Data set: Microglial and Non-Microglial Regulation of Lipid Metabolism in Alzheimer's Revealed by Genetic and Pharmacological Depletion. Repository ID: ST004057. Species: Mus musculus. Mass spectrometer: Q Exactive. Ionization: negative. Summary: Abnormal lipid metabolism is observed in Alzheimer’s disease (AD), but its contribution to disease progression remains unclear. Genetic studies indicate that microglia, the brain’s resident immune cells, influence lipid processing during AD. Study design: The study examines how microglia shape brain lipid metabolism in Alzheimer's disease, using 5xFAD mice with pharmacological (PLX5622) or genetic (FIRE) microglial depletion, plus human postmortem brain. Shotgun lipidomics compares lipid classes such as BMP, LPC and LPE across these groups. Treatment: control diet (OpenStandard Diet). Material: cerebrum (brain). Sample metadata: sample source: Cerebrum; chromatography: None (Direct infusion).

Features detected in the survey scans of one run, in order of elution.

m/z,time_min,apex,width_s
598.495,0.72,1.4e4,6
694.356,0.72,1.3e4,7
802.557,0.72,1.2e4,6
631.961,0.72,1.2e4,5
800.542,0.72,1.2e4,7
749.491,0.72,1.2e4,5
815.936,0.72,1.1e4,5
624.354,0.72,9.1e3,8
788.941,0.72,8.8e3,5
556.965,0.73,1.2e4,5
801.432,0.75,1.5e4,7
674.482,0.75,7.6e3,3
681.354,0.75,7.2e3,3
669.456,0.75,6.9e3,3
957.922,0.77,1.1e4,9
930.937,0.80,1.1e4,5
750.933,0.81,3.7e4,3
809.934,0.81,3.3e4,4
575.955,0.81,2.9e4,4
975.918,0.81,2.8e4,4
608.949,0.81,2.6e4,12
796.540,0.81,2.4e4,3
647.347,0.81,2.2e4,4
818.433,0.81,1.8e4,5
760.439,0.81,1.8e4,7
683.946,0.81,1.7e4,3
765.565,0.81,1.7e4,3
599.954,0.81,1.5e4,4
974.926,0.81,1.5e4,7
616.956,0.81,1.4e4,4
874.932,0.81,1.4e4,3
587.305,0.81,1.3e4,3
806.528,0.81,1.2e4,5
802.513,0.81,1.2e4,3
552.455,0.81,1.1e4,4
665.944,0.81,9.5e3,6
748.482,0.81,9.1e3,5
574.378,0.81,8.8e3,5
773.551,0.81,8.6e3,5
942.424,0.81,8.6e3,4
624.298,0.81,8.1e3,5
595.231,0.81,8.0e3,4
614.093,0.81,7.8e3,7
865.932,0.81,7.4e3,9
823.531,0.81,6.7e3,4
735.479,0.81,6.1e3,4
768.528,0.82,5.6e4,3
791.539,0.82,5.3e4,4
795.548,0.82,4.8e4,3
713.270,0.82,2.7e4,4
600.510,0.82,2.7e4,4
720.516,0.82,2.6e4,3
691.942,0.82,2.2e4,6
573.327,0.82,2.0e4,5
917.924,0.82,2.0e4,3
723.261,0.82,1.9e4,4
844.559,0.82,1.8e4,4
622.357,0.82,1.7e4,3
844.640,0.82,1.7e4,3
834.619,0.82,1.7e4,3
761.514,0.82,1.7e4,4
862.606,0.82,1.6e4,3
967.921,0.82,1.6e4,3
603.249,0.82,1.5e4,4
749.529,0.82,1.4e4,3
623.350,0.82,1.4e4,3
723.454,0.82,1.3e4,4
688.480,0.82,1.3e4,4
778.556,0.82,1.3e4,4
826.514,0.82,1.2e4,3
736.438,0.82,1.1e4,4
588.301,0.82,1.1e4,3
586.494,0.82,1.0e4,4
834.431,0.82,1.0e4,17
620.417,0.82,9.1e3,2
702.513,0.82,8.6e3,5
815.935,0.82,8.6e3,5
609.451,0.82,8.6e3,3
801.936,0.82,8.5e3,9
777.561,0.82,8.1e3,5
575.372,0.82,7.6e3,4
603.403,0.82,6.6e3,7
875.925,0.83,4.2e4,4
610.449,0.83,3.4e4,4
816.573,0.83,1.8e4,4
568.954,0.83,1.7e4,4
560.959,0.83,1.7e4,4
906.632,0.83,1.6e4,4
887.475,0.83,1.5e4,4
751.434,0.83,1.4e4,7
604.324,0.83,1.3e4,4
786.562,0.83,1.3e4,3
836.941,0.83,1.3e4,4
567.372,0.83,1.1e4,4
907.925,0.83,1.0e4,3
594.237,0.83,9.5e3,3
575.232,0.83,8.2e3,6
884.426,0.83,7.3e3,9
643.947,0.83,6.6e3,7
674.482,0.85,7.3e3,3
708.935,0.89,1.2e4,7
668.960,0.89,5.2e3,4
872.838,0.90,5.8e3,4
655.462,0.90,4.5e3,5
725.935,0.91,9.0e4,5
774.542,0.91,8.4e4,7
747.515,0.91,8.2e4,8
608.283,0.91,7.9e4,9
756.380,0.91,7.1e4,7
621.354,0.91,6.6e4,7
659.548,0.91,6.5e4,2
926.930,0.91,6.1e4,8
603.321,0.91,5.9e4,13
832.511,0.91,5.8e4,7
750.542,0.91,5.8e4,3
941.802,0.91,5.7e4,6
625.942,0.91,5.4e4,6
832.547,0.91,5.4e4,9
992.920,0.91,5.4e4,10
739.379,0.91,5.1e4,6
690.942,0.91,4.9e4,13
820.511,0.91,4.7e4,8
808.929,0.91,4.6e4,10
551.188,0.91,4.5e4,8
860.939,0.91,4.5e4,10
693.444,0.91,4.5e4,6
826.937,0.91,4.3e4,12
804.573,0.91,4.3e4,8
887.845,0.91,4.2e4,3
610.449,0.91,4.1e4,4
726.542,0.91,4.1e4,6
645.433,0.91,4.0e4,7
918.831,0.91,4.0e4,11
960.932,0.91,4.0e4,8
680.954,0.91,3.9e4,10
719.397,0.91,3.8e4,8
890.930,0.91,3.8e4,6
600.510,0.91,3.8e4,9
808.547,0.91,3.7e4,9
865.499,0.91,3.5e4,11
938.830,0.91,3.4e4,12
822.576,0.91,3.4e4,3
917.925,0.91,3.4e4,5
601.320,0.91,3.4e4,12
612.097,0.91,3.3e4,9
708.944,0.91,3.3e4,4
816.529,0.91,3.3e4,7
772.526,0.91,3.3e4,6
722.451,0.91,3.2e4,3
701.943,0.91,3.2e4,4
630.958,0.91,3.1e4,9
573.327,0.91,3.1e4,10
776.435,0.91,3.1e4,4
557.380,0.91,3.1e4,7
990.921,0.91,3.0e4,5
673.479,0.91,3.0e4,8
718.440,0.91,2.9e4,9
909.546,0.91,2.9e4,3
777.511,0.91,2.9e4,3
833.927,0.91,2.9e4,10
764.522,0.91,2.9e4,6
840.933,0.91,2.8e4,3
733.485,0.91,2.8e4,6
722.511,0.91,2.8e4,7
876.427,0.91,2.7e4,4
983.810,0.91,2.7e4,5
685.444,0.91,2.7e4,10
621.122,0.91,2.7e4,9
834.931,0.91,2.6e4,3
625.952,0.91,2.6e4,12
760.439,0.91,2.6e4,5
840.528,0.91,2.6e4,8
817.577,0.91,2.6e4,3
738.504,0.91,2.5e4,3
735.441,0.91,2.5e4,4
856.927,0.91,2.5e4,8
723.261,0.91,2.5e4,9
627.450,0.91,2.5e4,5
768.437,0.91,2.5e4,8
776.557,0.91,2.4e4,6
826.431,0.91,2.4e4,6
761.514,0.91,2.4e4,8
794.947,0.91,2.4e4,3
730.951,0.91,2.3e4,9
926.424,0.91,2.3e4,5
818.433,0.91,2.3e4,8
634.335,0.91,2.3e4,6
631.383,0.91,2.3e4,6
756.934,0.91,2.3e4,9
805.519,0.91,2.3e4,9
844.640,0.91,2.3e4,8
887.475,0.91,2.2e4,3
728.558,0.91,2.2e4,3
591.948,0.91,2.1e4,6
806.528,0.91,2.1e4,6
650.950,0.91,2.1e4,5
691.526,0.91,2.1e4,5
774.941,0.91,2.1e4,7
808.511,0.91,2.0e4,3
649.951,0.91,2.0e4,6
736.484,0.91,2.0e4,3
957.786,0.91,2.0e4,3
694.954,0.91,2.0e4,8
821.538,0.91,2.0e4,6
638.294,0.91,2.0e4,5
742.536,0.91,1.9e4,9
836.941,0.91,1.9e4,8
691.373,0.91,1.9e4,8
830.531,0.91,1.9e4,12
879.498,0.91,1.9e4,6
800.541,0.91,1.9e4,3
909.423,0.91,1.8e4,9
593.952,0.91,1.8e4,3
602.452,0.91,1.8e4,7
851.429,0.91,1.8e4,4
785.438,0.91,1.8e4,5
827.455,0.91,1.8e4,6
765.307,0.91,1.8e4,11
901.426,0.91,1.8e4,6
772.947,0.91,1.7e4,4
765.565,0.91,1.7e4,7
716.521,0.91,1.7e4,10
802.558,0.91,1.7e4,6
906.923,0.91,1.7e4,12
649.277,0.91,1.6e4,8
641.944,0.91,1.6e4,7
788.973,0.91,1.6e4,8
617.355,0.91,1.6e4,10
832.605,0.91,1.6e4,5
739.168,0.91,1.5e4,3
568.450,0.91,1.5e4,3
918.427,0.91,1.5e4,10
702.514,0.91,1.5e4,4
787.852,0.91,1.5e4,10
785.550,0.91,1.4e4,4
712.369,0.91,1.4e4,11
560.298,0.91,1.4e4,9
768.954,0.91,1.4e4,9
812.533,0.91,1.4e4,6
836.575,0.91,1.4e4,7
812.541,0.91,1.4e4,5
907.635,0.91,1.3e4,5
822.944,0.91,1.3e4,11
888.934,0.91,1.3e4,5
723.494,0.91,1.3e4,6
626.443,0.91,1.2e4,4
630.265,0.91,1.2e4,7
586.495,0.91,1.2e4,5
576.446,0.91,1.2e4,12
607.951,0.91,1.1e4,4
618.404,0.91,1.1e4,3
691.455,0.91,1.1e4,3
673.392,0.91,1.1e4,6
883.923,0.93,3.2e4,10
859.930,0.93,3.0e4,4
950.920,0.93,3.0e4,6
783.929,0.93,2.7e4,4
933.921,0.93,2.7e4,6
967.922,0.93,2.0e4,4
657.948,0.93,1.8e4,6
966.917,0.93,1.8e4,8
751.436,0.93,1.8e4,9
866.927,0.93,1.7e4,4
976.420,0.93,1.6e4,9
886.603,0.93,1.4e4,3
814.559,0.93,1.4e4,7
992.417,0.93,1.3e4,9
796.446,0.93,1.3e4,4
951.422,0.93,1.2e4,9
942.421,0.93,1.1e4,4
884.424,0.93,1.1e4,8
687.477,0.95,8.6e4,9
762.505,0.95,5.6e4,8
775.545,0.95,4.6e4,7
720.516,0.95,2.8e4,6
701.510,0.95,2.7e4,12
660.952,0.95,2.4e4,12
792.542,0.95,2.3e4,6
906.632,0.95,2.3e4,5
824.937,0.95,2.2e4,11
878.601,0.95,2.2e4,6
844.559,0.95,2.2e4,7
773.530,0.95,2.1e4,5
834.619,0.95,1.9e4,8
874.933,0.95,1.8e4,8
780.515,0.95,1.8e4,13
623.350,0.95,1.8e4,7
968.942,0.95,1.8e4,8
943.800,0.95,1.8e4,9
749.530,0.95,1.7e4,9
700.525,0.95,1.7e4,11
862.606,0.95,1.7e4,7
681.471,0.95,1.7e4,7
816.934,0.95,1.7e4,10
859.426,0.95,1.6e4,6
632.949,0.95,1.5e4,6
740.383,0.95,1.5e4,6
699.948,0.95,1.4e4,6
728.375,0.95,1.3e4,12
823.579,0.95,1.3e4,6
943.425,0.95,1.2e4,5
735.399,0.95,1.2e4,5
860.635,0.95,1.2e4,7
649.385,0.95,1.2e4,7
761.993,0.95,1.1e4,10
746.510,0.96,7.0e4,9
768.528,0.96,6.9e4,7
623.295,0.96,3.7e4,8
710.372,0.96,3.6e4,9
600.255,0.96,3.0e4,6
594.961,0.96,2.9e4,12
619.413,0.96,2.7e4,13
976.781,0.96,2.6e4,6
691.942,0.96,2.4e4,6
609.287,0.96,2.4e4,6
560.959,0.96,2.3e4,3
876.932,0.96,1.9e4,9
924.930,0.96,1.9e4,5
682.946,0.96,1.8e4,8
581.273,0.96,1.8e4,6
769.500,0.96,1.8e4,6
603.249,0.96,1.8e4,7
587.305,0.96,1.8e4,6
797.546,0.96,1.7e4,9
616.956,0.96,1.6e4,2
657.532,0.96,1.5e4,6
916.923,0.96,1.5e4,10
557.333,0.96,1.3e4,8
862.651,0.96,1.3e4,12
754.573,0.96,1.2e4,5
796.510,0.96,1.2e4,9
841.531,0.96,1.1e4,5
674.482,0.96,1.1e4,3
715.267,0.96,9.8e3,2
669.456,0.96,8.9e3,5
650.401,0.96,8.7e3,7
675.949,0.97,1.2e4,6
689.386,0.97,9.0e3,12
666.954,0.97,8.7e3,5
560.589,0.97,8.4e3,4
823.530,0.97,8.1e3,8
708.935,0.98,9.7e3,4
748.483,0.99,1.0e4,3
848.933,0.99,6.5e3,5
667.462,1.00,1.0e4,10
685.500,1.00,8.6e3,6
675.938,1.02,8.8e4,3
767.935,1.02,8.5e4,8
825.929,1.02,8.5e4,8
601.950,1.02,8.3e4,8
759.937,1.02,8.1e4,3
734.939,1.02,7.6e4,9
842.930,1.02,7.5e4,9
892.927,1.02,7.0e4,9
875.926,1.02,6.8e4,9
676.945,1.02,6.6e4,2
800.930,1.02,6.5e4,8
817.932,1.02,6.3e4,10
700.937,1.02,6.2e4,8
750.933,1.02,6.1e4,9
858.924,1.02,6.0e4,2
908.921,1.02,5.6e4,2
574.955,1.02,5.6e4,10
925.922,1.02,5.6e4,9
651.947,1.02,5.6e4,2
809.934,1.02,5.4e4,3
958.917,1.02,5.4e4,8
551.954,1.02,5.2e4,10
850.926,1.02,5.1e4,9
867.928,1.02,5.0e4,10
942.922,1.02,4.9e4,2
660.446,1.02,4.7e4,3
900.923,1.02,4.6e4,8
784.935,1.02,4.4e4,8
724.945,1.02,4.2e4,8
936.935,1.02,3.9e4,9
743.438,1.02,3.8e4,3
643.445,1.02,3.8e4,9
975.918,1.02,3.8e4,8
560.452,1.02,3.7e4,2
658.947,1.02,3.6e4,8
740.939,1.02,3.6e4,4
793.435,1.02,3.6e4,2
710.443,1.02,3.5e4,3
650.940,1.02,3.5e4,8
970.937,1.02,3.4e4,12
608.949,1.02,3.4e4,4
558.953,1.02,3.2e4,6
758.933,1.02,3.1e4,3
741.940,1.02,3.0e4,3
593.448,1.02,2.9e4,6
668.443,1.02,2.8e4,9
726.436,1.02,2.7e4,10
791.937,1.02,2.7e4,10
893.427,1.02,2.6e4,3
577.453,1.02,2.6e4,2
843.431,1.02,2.6e4,2
707.945,1.02,2.6e4,3
940.926,1.02,2.5e4,8
776.939,1.02,2.5e4,12
